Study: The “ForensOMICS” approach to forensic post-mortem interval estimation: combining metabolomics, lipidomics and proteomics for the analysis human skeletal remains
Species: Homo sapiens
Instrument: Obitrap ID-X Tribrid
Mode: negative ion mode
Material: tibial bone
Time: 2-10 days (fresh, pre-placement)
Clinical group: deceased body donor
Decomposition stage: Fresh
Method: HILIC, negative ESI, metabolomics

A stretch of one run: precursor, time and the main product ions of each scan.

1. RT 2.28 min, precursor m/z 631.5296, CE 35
100.9330 179
158.9746 202
189.1832 146
297.2415 163
299.2578 999
536.6111 158

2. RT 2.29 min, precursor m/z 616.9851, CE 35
167.8196 66
172.9720 63
185.9675 68
237.0351 65
263.8316 68
297.7873 78
300.2401 69
333.1750 68
355.3916 68
375.2372 197
451.2751 84
462.2868 81
480.2957 999
481.2982 249
486.1324 79
537.2148 88
570.3457 620
571.3469 142

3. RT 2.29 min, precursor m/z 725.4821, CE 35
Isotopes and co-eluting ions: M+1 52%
94.8957 129
136.8707 132
200.0597 133
255.2326 194
257.1541 168
295.2270 160
422.1297 133
442.0863 155
465.1476 161
651.0025 147
725.4880 999

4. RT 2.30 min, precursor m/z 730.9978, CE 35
134.9877 999
179.2092 101
181.1266 95
183.0588 97
220.9873 135
393.8000 105
455.0945 92
462.2886 384
546.6488 108
552.3361 300
594.3849 188
684.4373 321

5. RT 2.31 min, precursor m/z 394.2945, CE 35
63.4788 90
65.1442 86
71.4939 125
73.7706 98
74.2428 95
74.8207 85
75.4871 98
85.1848 101
110.2985 98
147.0157 102
149.4287 110
173.4054 999
174.4934 113
262.6761 96

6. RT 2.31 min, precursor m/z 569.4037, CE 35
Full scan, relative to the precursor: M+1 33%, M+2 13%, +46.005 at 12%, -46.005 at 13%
152.1714 56
152.1792 63
169.1223 113
171.1018 193
281.2472 246
282.9931 136
302.1895 64
335.3398 55
391.2326 999
523.3293 539
523.3667 60
569.4035 981

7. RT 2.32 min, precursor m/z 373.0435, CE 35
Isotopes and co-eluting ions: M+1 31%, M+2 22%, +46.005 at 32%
73.1023 253
166.9455 250
174.9551 677
193.9389 242
225.0067 269
282.9941 999
301.0042 585
327.2897 719
357.0120 545
358.9927 247

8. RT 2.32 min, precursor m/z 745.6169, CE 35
100.9327 186
103.1312 180
107.8755 166
128.9544 189
223.0475 275
239.7323 251
297.2419 537
299.2574 999
299.8208 275
385.3462 270
405.4203 301
569.8061 296
614.0800 323
677.4243 478
685.4545 343

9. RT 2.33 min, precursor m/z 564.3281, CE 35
78.0144 213
81.1045 213
140.9412 201
149.8883 217
161.8817 242
178.9178 209
212.0175 217
279.2315 955
504.3082 999
511.9909 265

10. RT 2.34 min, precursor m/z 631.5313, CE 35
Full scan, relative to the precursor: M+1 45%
169.1155 62
205.9371 61
214.9748 60
226.1137 64
253.2525 78
299.2578 999
328.9017 74
364.0322 65
424.4959 70
461.7459 68
490.5061 59

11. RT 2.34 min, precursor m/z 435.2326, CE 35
145.9859 539
177.0509 632
179.0371 692
188.2145 519
190.9223 445
299.2574 999

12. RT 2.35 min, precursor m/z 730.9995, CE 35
102.9518 242
115.9209 259
134.9876 969
297.2440 333
298.2470 430
328.6534 345
426.8850 273
462.2870 990
552.3385 790
594.3839 608
659.2690 299
684.4363 999
728.3785 264

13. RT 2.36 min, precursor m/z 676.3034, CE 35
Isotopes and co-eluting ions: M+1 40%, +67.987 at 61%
106.0148 87
112.9850 999
180.9723 209
231.2626 84
484.6625 97
561.3354 96
576.9639 89
650.2446 101

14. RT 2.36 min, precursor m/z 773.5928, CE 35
90.0219 155
92.0424 169
94.0414 192
98.0906 176
99.0297 208
100.9331 403
101.9327 215
115.9200 317
124.1607 268
134.8465 250
158.9746 755
199.9600 305
255.2311 529
293.7299 295
463.2873 650
595.3837 999

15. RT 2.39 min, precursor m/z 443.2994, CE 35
69.0343 376
73.9177 337
75.0033 343
79.9998 254
84.8792 301
102.9560 348
110.9754 568
113.0239 855
175.8771 294
236.2480 349
255.2314 999
366.7724 345

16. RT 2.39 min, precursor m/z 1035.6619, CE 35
113.9274 163
132.9635 176
134.0038 131
146.1352 167
188.1573 172
227.8341 181
248.0493 184
255.2315 909
314.7741 191
415.2696 204
480.3075 999
492.7352 201
540.3275 230

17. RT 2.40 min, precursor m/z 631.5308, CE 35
86.3118 91
98.9769 100
173.4001 170
173.4091 999
299.2579 538
565.1093 99

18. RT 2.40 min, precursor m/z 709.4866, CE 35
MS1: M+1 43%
103.1307 63
132.1688 67
155.1077 69
171.1024 91
187.1812 71
191.9402 64
236.2231 63
255.2331 119
271.0088 56
281.2487 125
299.7437 67
440.3255 66
445.2435 62
497.8462 80
709.4913 999

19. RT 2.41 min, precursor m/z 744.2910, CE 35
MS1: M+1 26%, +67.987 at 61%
107.0887 60
112.9849 999
116.8625 61
118.1106 68
120.9814 84
123.9199 65
136.0810 75
180.9718 165
181.9361 76
244.7434 86
248.9597 252
417.0666 89
656.5326 108
684.4736 119
720.4858 122

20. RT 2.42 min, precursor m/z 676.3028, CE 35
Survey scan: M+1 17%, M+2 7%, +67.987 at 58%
112.9850 999
180.9719 129
227.8747 41
505.3170 44

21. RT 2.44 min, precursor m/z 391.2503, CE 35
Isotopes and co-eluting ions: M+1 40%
83.9359 117
89.8677 130
158.0711 123
186.9285 517
193.8567 139
237.7614 121
248.9587 121
254.9149 250
283.2632 999
357.1327 127
368.7813 133
391.2507 749

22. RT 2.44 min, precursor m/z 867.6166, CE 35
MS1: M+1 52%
155.1069 51
171.1014 47
171.9429 26
177.8914 31
181.1219 34
186.7984 29
197.8669 29
199.0967 32
225.1123 51
255.2321 81
281.2473 85
282.7810 35
329.2319 55
336.1164 29
766.7362 31
822.0943 31
867.6169 999

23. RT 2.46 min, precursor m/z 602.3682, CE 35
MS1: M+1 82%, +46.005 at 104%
81.0257 105
102.9825 137
168.0907 114
172.0521 113
257.7269 131
303.2314 999
315.9492 109
335.8529 157
541.6747 121
573.7249 116

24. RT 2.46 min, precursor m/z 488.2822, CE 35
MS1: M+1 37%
84.0087 121
140.0952 100
151.0190 87
163.8125 92
187.8715 88
281.8607 97
303.2316 999
379.9529 85
485.6948 88

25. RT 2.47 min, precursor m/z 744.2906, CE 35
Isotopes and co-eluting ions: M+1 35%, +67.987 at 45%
84.9943 108
93.9470 111
94.1111 118
98.0453 120
110.0825 140
112.9849 999
146.0721 225
180.9725 262
235.8191 222
501.6813 223

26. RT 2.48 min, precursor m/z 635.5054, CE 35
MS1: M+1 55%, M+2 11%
112.9850 141
259.2419 41
303.2315 999

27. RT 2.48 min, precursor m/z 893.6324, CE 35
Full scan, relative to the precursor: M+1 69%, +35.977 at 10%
181.1224 82
184.9860 47
206.9273 46
207.1014 46
225.1119 99
233.1391 51
243.1231 91
261.1331 53
281.2469 144
317.1603 85
329.2323 77
460.9939 56
501.0014 58
701.4020 54
742.4155 51
800.2630 48
806.5148 58
893.6307 999

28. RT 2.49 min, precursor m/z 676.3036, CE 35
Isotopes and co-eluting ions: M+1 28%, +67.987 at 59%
95.0240 137
112.9850 999
180.9718 158
254.0375 138
263.9906 150
474.3850 154
598.5876 159
664.5950 184

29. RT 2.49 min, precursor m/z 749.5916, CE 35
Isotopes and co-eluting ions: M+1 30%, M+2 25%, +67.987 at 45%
105.0838 57
107.0571 62
136.0793 61
277.6950 79
281.2465 106
282.7122 85
303.2313 999
383.1851 82

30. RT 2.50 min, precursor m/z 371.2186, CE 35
166.9236 312
223.0272 905
303.2311 999
316.2064 322

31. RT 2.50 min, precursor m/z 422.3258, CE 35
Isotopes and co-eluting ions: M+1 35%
89.0239 282
204.2356 219
225.9987 462
240.8902 221
244.0093 999
310.8306 247
376.1054 526
411.4662 225

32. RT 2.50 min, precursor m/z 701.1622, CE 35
91.0220 308
91.9811 264
98.9429 248
99.0782 271
223.0288 999
239.0600 394
267.0189 259
299.0255 495
417.1363 297
634.6357 296
655.4258 435

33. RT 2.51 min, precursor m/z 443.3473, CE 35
99.0523 308
102.9562 560
110.9755 391
112.0577 296
171.1137 382
175.0574 296
190.1268 361
255.2317 999
277.1667 342
348.4245 295
368.6943 329
416.8742 300

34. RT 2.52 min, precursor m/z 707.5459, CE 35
118.9277 393
175.1390 403
215.9818 380
255.2329 697
303.2328 999
421.1706 401
431.1274 389
526.6215 410
539.5875 462
617.8409 421

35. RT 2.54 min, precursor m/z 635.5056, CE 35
112.9849 694
146.0665 237
303.2317 999
343.9147 232
521.3434 303
567.3484 369
581.2883 210

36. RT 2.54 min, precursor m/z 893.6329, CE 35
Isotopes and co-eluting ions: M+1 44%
108.8462 44
120.0505 40
125.0962 53
128.0523 42
131.8298 47
171.1015 52
181.1228 61
187.0486 52
207.1015 55
225.1120 143
243.1221 72
255.2314 75
281.2476 238
480.2930 64
613.4005 69
653.8001 72
876.9917 62
893.6314 999

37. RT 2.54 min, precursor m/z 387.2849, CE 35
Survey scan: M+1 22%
84.9743 169
95.8805 140
136.1484 145
143.9338 133
171.8327 180
260.9543 127
276.8479 150
292.7621 134
297.0465 170
341.3046 999
372.3453 137

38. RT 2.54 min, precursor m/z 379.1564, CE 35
99.9252 130
100.9329 128
106.9785 48
115.9202 66
116.9278 250
126.0633 59
146.9603 309
174.9552 999
242.9416 150
255.1437 79
268.0643 56
279.2325 63
379.1563 693

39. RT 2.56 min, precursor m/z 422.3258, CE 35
80.9612 177
92.9563 185
95.0824 181
126.0791 192
127.9645 173
137.1778 162
191.8703 164
225.9990 167
230.0553 153
244.0092 999
326.1710 194
329.2802 184
359.3889 184
363.9621 176
376.1062 526

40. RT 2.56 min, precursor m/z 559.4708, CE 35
84.9531 66
90.0795 70
100.9745 62
105.9691 65
112.9850 330
126.9947 61
162.2095 67
182.0609 65
186.9289 78
187.7754 69
205.9264 66
272.8649 57
279.2318 999
422.8885 62
453.3498 70
460.2670 60
464.5240 70
467.4384 58

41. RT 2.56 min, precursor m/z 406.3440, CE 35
80.9648 477
233.1679 333
253.0560 362
262.3087 400
296.7945 348
332.2686 999

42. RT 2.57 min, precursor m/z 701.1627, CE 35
116.0372 876
149.8593 891
177.8862 924
299.7591 996
400.8845 999
670.9257 960

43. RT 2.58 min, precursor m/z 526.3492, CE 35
78.9585 71
125.0965 281
126.0998 70
168.0422 47
187.0966 155
188.1000 63
243.1226 49
261.1331 74
262.1365 55
281.2473 207
282.2507 279
377.2447 92
466.3286 999

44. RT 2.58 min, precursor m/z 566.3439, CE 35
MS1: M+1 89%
224.0682 69
281.2471 999
506.3234 771

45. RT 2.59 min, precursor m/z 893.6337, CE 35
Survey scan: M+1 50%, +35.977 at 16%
93.9960 35
103.0228 35
121.0182 36
122.9202 38
147.1950 41
152.0766 45
164.0147 48
197.8701 57
207.1006 60
225.1118 182
243.1226 92
278.7962 60
281.2466 186
411.0400 71
481.2972 88
490.0176 58
791.5194 79
893.6302 999

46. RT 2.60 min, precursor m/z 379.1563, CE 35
99.9252 145
100.9328 54
116.9278 344
146.9605 344
174.9551 999
226.9362 58
242.9422 155
361.1457 76
379.1567 636

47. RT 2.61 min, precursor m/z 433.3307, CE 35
65.9430 95
114.0581 118
116.0563 101
138.0872 108
165.0402 220
393.8585 112
415.3222 183
433.3304 999

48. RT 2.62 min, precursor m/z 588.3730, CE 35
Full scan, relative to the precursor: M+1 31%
180.0148 999
230.1982 951
454.0890 993
457.8603 881

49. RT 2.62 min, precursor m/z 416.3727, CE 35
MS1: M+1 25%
76.9137 150
84.0086 999
108.9589 169
153.8177 157
165.8901 189
177.9340 161
214.2520 174
241.0620 175
303.8903 170
331.2652 168
340.2422 159
370.2949 991

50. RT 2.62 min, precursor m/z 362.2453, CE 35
61.9879 999
73.8963 638
77.0116 601
158.0392 667
184.0239 739
223.8712 694
300.3540 781

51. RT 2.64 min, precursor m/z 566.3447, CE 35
95.0474 152
96.9221 162
108.8460 141
113.0090 143
113.8378 151
153.9284 163
281.2474 999
295.3378 176
407.0051 141
409.4586 178
417.8820 142
506.3231 757
510.1565 158

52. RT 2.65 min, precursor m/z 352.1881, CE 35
93.9422 741
130.0567 819
205.1590 999
229.0449 900
261.7484 896

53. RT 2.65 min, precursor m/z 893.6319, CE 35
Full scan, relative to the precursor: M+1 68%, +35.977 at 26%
107.0455 66
117.8600 74
137.0213 80
154.8373 75
180.0356 100
262.0070 122
281.2469 204
355.6738 114
424.9836 97
429.2950 99
453.9224 111
893.6284 999

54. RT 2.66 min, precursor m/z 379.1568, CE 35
67.9723 59
95.0571 58
113.0574 53
116.9277 57
146.9605 246
173.0488 63
174.9551 999
196.2254 57
242.9423 113
306.2504 54
356.1460 52
379.1570 168

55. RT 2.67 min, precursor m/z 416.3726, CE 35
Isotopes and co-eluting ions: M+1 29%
84.0086 999
108.0527 165
142.9342 145
211.8878 132
283.8286 147
312.1258 180
370.2947 552

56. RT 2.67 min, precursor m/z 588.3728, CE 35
321.0244 954
375.0882 825
446.0027 939
447.9847 827
489.1034 999

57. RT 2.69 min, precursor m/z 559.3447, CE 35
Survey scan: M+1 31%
112.9853 960
117.0011 730
128.8988 752
264.2722 820
343.1669 828
525.3774 999

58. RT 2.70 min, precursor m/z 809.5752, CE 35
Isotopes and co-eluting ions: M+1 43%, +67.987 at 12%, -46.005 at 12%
93.0399 28
95.0337 25
97.0653 44
104.9544 25
121.9542 29
125.0963 78
165.0398 67
188.9439 49
223.0279 43
225.0056 79
241.0951 41
255.2314 71
281.2473 117
291.2051 40
411.6901 45
539.8906 44
688.5592 55
809.5744 999

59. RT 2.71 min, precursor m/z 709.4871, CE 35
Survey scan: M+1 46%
125.0971 405
149.8312 184
156.0910 200
187.0977 224
201.1122 248
255.2332 441
267.3073 188
281.2489 238
293.2124 309
295.2277 377
406.6999 191
417.9120 223
641.7531 246
709.4925 999

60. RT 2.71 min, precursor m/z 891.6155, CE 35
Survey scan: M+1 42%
95.0136 395
217.7927 759
281.2480 962
356.7552 950
356.7854 788
364.1066 783
416.9001 922
426.5115 734
451.0396 870
564.6462 821
613.3694 999
698.2196 920
844.9799 957

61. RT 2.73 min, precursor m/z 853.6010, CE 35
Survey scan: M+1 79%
92.9283 40
94.1150 44
123.0951 62
125.0964 202
151.1646 60
166.9900 64
187.0962 143
208.0860 63
255.2316 169
295.1842 73
295.2270 84
326.8298 78
399.0194 76
853.6006 999

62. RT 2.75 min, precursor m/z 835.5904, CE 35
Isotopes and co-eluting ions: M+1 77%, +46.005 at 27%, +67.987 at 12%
125.0964 999
171.1020 228
187.0965 678
249.3004 158
255.2306 274
261.1328 281
281.2469 537
295.2260 377
297.2426 219
313.2364 198
329.2311 520
356.0545 165
371.9218 161
539.3544 337
541.3690 336
545.4286 171
703.6630 185
807.6534 185

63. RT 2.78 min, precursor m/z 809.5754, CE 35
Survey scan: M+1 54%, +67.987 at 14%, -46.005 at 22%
100.9329 36
125.0963 134
178.1641 34
187.0965 87
203.0913 52
253.2160 37
255.2316 152
261.1333 49
281.2469 81
327.2160 46
336.3675 31
453.7482 32
513.0497 31
524.2397 44
617.4759 37
623.4790 36
791.5654 75
809.5751 999

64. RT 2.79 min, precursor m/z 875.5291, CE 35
91.0823 95
115.0735 126
119.0913 146
120.8502 114
225.1117 185
281.2477 183
356.2647 186
394.3285 177
615.3502 262
859.7625 225
875.5247 999

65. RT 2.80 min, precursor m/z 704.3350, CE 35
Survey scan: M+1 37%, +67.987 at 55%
112.9858 999
180.9732 146
267.3109 40
283.2641 63
488.8109 43
508.3426 44

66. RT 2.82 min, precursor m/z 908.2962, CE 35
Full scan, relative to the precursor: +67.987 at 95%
96.9533 355
98.0488 401
102.0572 367
112.9850 999
133.0528 448
145.0981 620
201.8131 665
211.2006 552
260.2599 631
316.9464 651
543.7407 738
610.6657 671
723.4963 639

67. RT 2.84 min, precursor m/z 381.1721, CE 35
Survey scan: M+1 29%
84.9381 49
99.9251 140
100.9330 90
115.9200 41
116.9278 437
156.1196 21
281.2469 129
337.1824 44
369.1731 24
381.1720 999

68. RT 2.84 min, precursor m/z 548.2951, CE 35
95.9581 129
109.1254 162
159.9817 144
196.0366 122
283.2630 999
376.3939 130
480.3080 910
484.3018 145
489.2947 149
523.4106 144

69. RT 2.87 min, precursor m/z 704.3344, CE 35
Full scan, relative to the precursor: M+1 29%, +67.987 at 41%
112.9857 999
180.9731 169
267.7440 90
281.2583 104
421.8048 116
493.8236 93
552.2719 106

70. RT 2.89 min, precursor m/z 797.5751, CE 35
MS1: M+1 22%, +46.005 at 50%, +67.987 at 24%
94.0547 54
98.9164 67
100.9331 74
103.9998 62
107.9649 74
111.0807 159
173.0808 134
192.7947 119
255.2304 277
287.8837 134
434.6718 125
465.3027 320
474.8841 119
509.7718 111
539.2637 127
797.5728 999

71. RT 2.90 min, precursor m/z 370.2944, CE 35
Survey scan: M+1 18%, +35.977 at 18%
201.0253 593
278.3029 643
298.0929 999

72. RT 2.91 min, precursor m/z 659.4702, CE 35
227.2008 51
375.2388 42
376.2393 80
463.2878 105
480.2953 290
481.2979 999
595.3839 45
613.3943 757

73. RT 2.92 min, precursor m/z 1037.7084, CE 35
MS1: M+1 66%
107.9709 430
116.1102 490
132.9055 599
170.1549 561
179.8129 570
213.7882 721
258.7164 697
287.2336 714
293.2103 999
295.2272 859
300.3416 724
371.7964 806
387.1831 651
528.3187 777
572.1118 740
668.9343 719
971.9904 831

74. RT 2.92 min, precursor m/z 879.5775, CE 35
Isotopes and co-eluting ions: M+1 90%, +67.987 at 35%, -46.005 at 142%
134.9173 295
241.8421 402
255.2310 493
260.2624 367
281.2466 468
283.2615 449
341.2515 449
465.0585 469
569.9351 438
714.0889 445
810.5302 509
812.5953 999
820.5739 915
